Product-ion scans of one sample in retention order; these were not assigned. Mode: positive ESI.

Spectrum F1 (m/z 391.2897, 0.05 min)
M/Z;Int.
113.0956;273
148.9906;845
149.9264;21
167.1095;220
247.1385;25
261.1372;210
262.0704;22
279.1096;999
279.7199;100
306.0680;73
317.0187;50
320.0809;26
321.2294;21
327.1447;29
328.1550;20
329.0811;34
330.9179;73
332.0866;24
333.1104;41
334.1389;26
347.0095;73
348.0707;81
349.9222;80
355.0552;22
373.0555;355
374.0222;153

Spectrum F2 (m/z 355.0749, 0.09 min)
M/Z;Int.
103.0621;105
199.0483;66
255.1003;200
257.1374;32
263.1696;38
266.9913;999
269.0626;57
269.9646;77
282.9653;34
284.9893;97
293.1602;58
295.1649;133
296.2026;36
296.9621;38
299.1608;266
309.1009;66
309.8506;46
310.9035;142
311.9983;115
313.8817;214
320.0211;48
323.1633;35
325.1664;114
332.1774;72
336.8979;596
337.9679;212
339.0729;77
346.0080;95

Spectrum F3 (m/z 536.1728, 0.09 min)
M/Z;Int.
149.0464;424
167.0572;204
221.0869;79
223.0658;86
225.0448;41
239.0973;75
281.0539;410
299.0647;999
326.9686;24
341.0202;60
344.9795;202
359.0318;145
415.0408;428
503.1089;34

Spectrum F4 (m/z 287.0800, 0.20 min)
M/Z;Int.
125.0386;20
143.0827;23
177.0631;999
187.0364;42
189.1759;46
195.0592;44
203.2421;23
213.2734;38
217.1446;43
219.2357;21
223.0598;38
224.9534;121
227.1450;65
231.0597;51
241.2255;29
243.2430;35
245.1942;27
259.0797;102
260.1064;31
263.7105;24
265.7944;29
269.3050;205
270.2588;54
278.1276;80

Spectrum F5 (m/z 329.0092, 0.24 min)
M/Z;Int.
175.0571;135
177.0198;54
245.1778;69
251.0146;564
252.9813;999
253.8797;33
293.1671;35
311.1695;144
320.1982;32

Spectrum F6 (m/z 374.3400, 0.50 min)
M/Z;Int.
153.1237;38
173.2098;141
188.1131;52
228.9701;43
233.2705;77
245.1457;80
255.2866;107
276.8715;55
299.2849;65
300.1891;64
310.1895;44
311.2496;688
314.1756;70
315.3152;45
319.1800;42
329.2062;999
331.2244;50
336.2570;58
339.2172;45
343.0747;38
346.1036;58
346.9976;64
356.2985;373
357.1902;226
358.2301;259
364.7092;137
365.3885;57
366.1861;108

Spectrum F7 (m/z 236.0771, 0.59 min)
M/Z;Int.
124.0880;999
139.1094;408
166.0751;414
205.8728;331
210.9201;688
212.8987;741
219.0503;746

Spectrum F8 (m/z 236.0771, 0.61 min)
M/Z;Int.
100.9475;54
162.0982;128
165.0427;220
172.1580;79
177.2087;58
179.0680;86
191.1024;115
195.1799;52
217.2662;53
218.2391;807
219.0777;999
221.0560;103

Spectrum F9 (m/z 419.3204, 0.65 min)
M/Z;Int.
185.1544;79
208.2506;184
209.1809;163
223.2061;128
239.2248;87
275.2160;999
292.2487;119
293.2229;800
299.0872;132
321.0434;62
326.8490;122
334.3472;302
335.0548;68
339.3242;123
356.4052;123
357.6741;63
359.3806;60
361.1315;197
362.4048;80
363.1407;340
374.4283;296
383.9984;367
387.2294;90
388.3673;118
396.8370;108
401.2328;849
402.0631;623
403.1791;190

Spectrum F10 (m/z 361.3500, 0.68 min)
M/Z;Int.
192.1283;26
213.0071;22
243.1271;36
279.0125;21
298.2215;86
316.2928;999
317.2733;73
318.1757;35
331.2157;21
333.2915;61
343.2402;312
344.2032;62

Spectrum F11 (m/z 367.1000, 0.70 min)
M/Z;Int.
109.1274;38
233.2344;30
279.1416;28
295.2341;22
305.1073;41
307.1325;39
308.9452;999
321.2088;33
322.1828;21
322.9316;32
335.2664;65
340.0405;312
349.2896;212
351.2224;41
358.2639;34

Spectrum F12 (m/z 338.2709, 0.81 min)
M/Z;Int.
101.0664;77
105.1010;87
179.2203;115
189.0288;146
213.8585;92
235.2689;69
257.1951;77
270.1536;136
275.2268;85
277.1564;81
278.0801;236
279.1442;114
281.0293;149
292.3661;103
293.1953;568
294.1220;281
295.1498;163
302.1907;102
303.2591;361
305.2013;84
306.2326;164
307.1318;78
310.0283;107
320.2741;613
321.2535;999
329.0655;483
330.2145;121
333.0419;137

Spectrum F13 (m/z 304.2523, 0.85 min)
M/Z;Int.
109.0938;85
113.1217;61
130.0953;96
144.8869;58
165.1297;77
179.0493;99
185.2050;105
192.0641;66
207.0203;110
214.2647;50
215.0298;189
217.0397;62
221.2578;136
223.1192;209
229.1912;97
238.2270;40
241.0775;386
244.0217;129
248.1140;75
249.1114;97
258.1182;198
269.2678;198
272.0797;86
273.0522;95
286.2064;853
287.1231;999

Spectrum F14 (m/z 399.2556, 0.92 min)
M/Z;Int.
199.0063;196
255.2074;207
299.1665;999
381.0379;31

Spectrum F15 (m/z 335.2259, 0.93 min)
M/Z;Int.
121.0299;98
128.9554;133
149.0254;126
171.8379;71
201.1798;74
243.1286;83
284.1945;62
284.2133;62
317.2625;999

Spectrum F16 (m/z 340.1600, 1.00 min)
M/Z;Int.
295.3251;29
322.2759;105
323.1035;999

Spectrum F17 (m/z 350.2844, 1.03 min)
M/Z;Int.
123.0470;42
127.0938;60
166.0331;56
174.2174;77
198.1541;37
222.1952;105
234.0016;42
245.9350;54
247.0884;127
257.2136;44
276.9677;56
287.3365;57
288.0872;91
290.2733;833
291.0932;50
292.2360;999
293.2944;52
294.8466;45
297.7086;53
304.2649;136
305.3102;569
315.1980;121
318.1591;79
322.0600;150
332.3053;478
333.2626;494
334.7119;52
340.7505;278

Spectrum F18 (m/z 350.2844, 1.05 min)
M/Z;Int.
117.0368;52
131.1234;50
196.1923;110
227.2251;45
230.0961;40
234.0526;120
248.1454;64
249.9975;51
262.1105;105
266.2669;65
272.0828;175
273.1851;72
283.2357;51
287.3595;115
288.2366;67
290.1841;999
291.1528;118
292.2220;616
305.2763;480
314.1656;60
318.3332;62
322.1815;106
329.8797;23
332.2787;608
333.2486;733
340.7404;169

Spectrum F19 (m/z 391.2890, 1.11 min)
M/Z;Int.
113.1404;255
148.9648;920
166.9882;164
235.2815;35
260.9754;187
279.0533;999
307.3839;23
331.0498;21
332.0953;32
373.1988;132
374.1703;102
382.2689;25

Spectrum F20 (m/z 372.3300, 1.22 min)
M/Z;Int.
129.0528;122
148.0513;64
168.9966;44
187.2180;46
211.0414;69
227.1792;32
241.9279;136
258.0659;43
259.2754;155
260.1434;398
267.1473;128
279.1661;42
283.2869;54
284.1200;71
291.1652;144
309.2341;502
316.2532;82
317.1808;78
323.3233;54
326.1769;30
327.2460;913
329.0529;93
334.3698;240
342.0833;80
354.3472;309
355.2334;666
356.1056;999
357.0968;164

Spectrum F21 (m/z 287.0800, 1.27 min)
M/Z;Int.
121.1597;34
135.0952;23
150.1149;20
155.1240;22
177.0332;999
177.8269;38
187.1513;32
216.8893;43
224.9956;93
225.9325;41
231.1396;53
241.2359;47
244.1768;116
252.0109;27
253.2256;25
259.2074;92
269.2437;368
270.2809;64

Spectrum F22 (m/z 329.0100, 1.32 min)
M/Z;Int.
98.9854;999
174.9940;266
176.9911;133
245.1164;29
251.0014;30
252.9987;37
268.2660;59

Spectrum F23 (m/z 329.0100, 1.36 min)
M/Z;Int.
174.9472;147
177.0188;52
245.1049;37
250.9432;463
251.9358;30
252.9723;999
269.1664;32
284.0453;56
293.1832;33
311.2363;184
312.2470;50

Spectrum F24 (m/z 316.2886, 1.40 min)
M/Z;Int.
140.9987;368
163.9681;393
167.8316;387
225.1664;398
245.2715;410
257.8905;999
266.9305;335
310.7163;361

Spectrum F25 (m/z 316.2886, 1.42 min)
M/Z;Int.
154.9698;23
232.0627;22
242.0942;36
253.9296;26
270.0371;72
271.1470;29
280.3214;264
284.0273;22
288.2704;22
298.2143;999
299.2262;93
301.1776;25
307.3490;227

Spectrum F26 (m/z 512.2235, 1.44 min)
M/Z;Int.
185.1798;60
200.8918;36
229.7535;80
252.1879;38
255.2302;115
302.2893;85
354.8792;36
380.4432;64
384.3069;54
397.7592;65
416.1046;65
419.0448;54
425.3918;42
426.1717;80
427.2869;57
439.2513;90
447.2702;56
454.2309;56
462.8098;97
467.4674;256
469.0547;62
484.2076;82
487.2620;50
490.2640;222
494.5043;999
495.2994;495
499.0354;56
503.6555;487

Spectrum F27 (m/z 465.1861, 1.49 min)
M/Z;Int.
213.0344;36
259.0212;98
331.1025;54
377.1114;31
387.1794;731
409.1621;347
433.1333;999
433.9550;30
447.1360;39
448.1285;26

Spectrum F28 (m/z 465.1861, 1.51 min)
M/Z;Int.
212.9536;43
258.9502;102
331.0894;51
387.2348;622
409.0669;291
420.3598;31
433.1273;999
447.2361;76
448.2231;35
456.1545;27

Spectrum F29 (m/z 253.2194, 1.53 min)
M/Z;Int.
97.1175;27
125.1138;24
137.1566;32
141.1583;43
147.0696;27
151.1891;41
161.1573;20
174.9166;53
207.1968;248
211.1386;26
217.2583;165
225.0891;27
235.2122;999
236.1340;34

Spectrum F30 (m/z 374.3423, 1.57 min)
M/Z;Int.
183.1601;33
195.1064;23
214.0417;34
233.1191;27
236.1954;42
255.1309;46
279.0809;33
282.8761;42
286.1764;52
287.1477;23
288.9041;33
293.2197;52
297.1656;40
299.0343;22
311.2730;247
312.0017;43
313.9252;62
318.1760;60
319.2020;113
329.0802;999
330.2747;34
333.1183;42
339.4202;77
342.1884;56
356.1623;86
357.1132;173
358.0239;97
364.7140;35

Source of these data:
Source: Mus musculus
Mass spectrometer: LTQ Orbitrap Velos
Study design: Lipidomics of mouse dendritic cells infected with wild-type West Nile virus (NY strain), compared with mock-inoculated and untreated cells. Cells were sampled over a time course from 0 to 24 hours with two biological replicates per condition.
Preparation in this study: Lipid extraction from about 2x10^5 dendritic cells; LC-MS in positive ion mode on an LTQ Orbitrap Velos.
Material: dendritic cells
Time: 8 h
Method: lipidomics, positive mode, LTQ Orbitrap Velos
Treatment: mock inoculum
Data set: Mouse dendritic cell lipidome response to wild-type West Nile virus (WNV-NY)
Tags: omics, proteomics, West Nile virus
